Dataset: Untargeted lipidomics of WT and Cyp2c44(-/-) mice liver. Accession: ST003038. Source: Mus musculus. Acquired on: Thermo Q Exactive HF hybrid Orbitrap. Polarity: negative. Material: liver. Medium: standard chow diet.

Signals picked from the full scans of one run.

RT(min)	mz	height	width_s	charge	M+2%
7.20	607.4948	8.9e5	6	1	-
7.20	814.5247	8.2e5	25	1	-
7.20	635.5251	6.1e5	25	1	-
7.20	565.5203	5.8e5	9	-	-
7.20	549.4533	5.8e5	6	-	-
7.20	876.5643	5.0e5	4	-	-
7.20	562.4147	4.7e5	7	-	-
7.20	649.5414	4.7e5	7	1	-
7.20	511.3469	4.0e5	4	-	-
7.20	764.4881	3.9e5	7	-	-
7.20	509.4574	3.8e5	18	-	-
7.20	754.4670	3.6e5	10	-	-
7.20	633.5102	3.2e5	16	-	-
7.20	591.4991	3.1e5	20	-	-
7.20	655.3914	3.0e5	6	-	-
7.20	283.2645	2.9e5	8	-	-
7.20	597.5098	2.9e5	8	-	-
7.20	549.4899	2.9e5	7	-	-
7.20	473.3778	2.8e5	7	-	-
7.20	397.3326	2.7e5	4	-	-
7.20	439.3803	2.7e5	7	-	-
7.20	213.0772	2.6e5	14	-	-
7.20	247.0826	2.6e5	15	-	-
7.20	611.5232	2.5e5	11	-	-
7.20	639.5198	2.4e5	13	-	-
7.20	331.1772	2.3e5	7	-	-
7.20	666.5400	2.3e5	11	-	-
7.20	677.5368	2.3e5	7	-	-
7.20	417.1779	2.3e5	6	-	-
7.20	227.0929	2.2e5	14	-	-
7.20	691.5522	2.2e5	9	-	-
7.20	287.1506	2.2e5	9	-	-
7.20	311.1510	2.1e5	11	-	-
7.20	683.5456	2.1e5	7	-	-
7.20	524.4408	2.1e5	6	-	-
7.20	594.4829	2.1e5	8	-	-
7.20	217.1084	2.1e5	16	-	-
7.20	261.0982	2.0e5	10	-	-
7.20	213.0177	2.0e5	9	-	-
7.20	441.3598	2.0e5	7	-	-
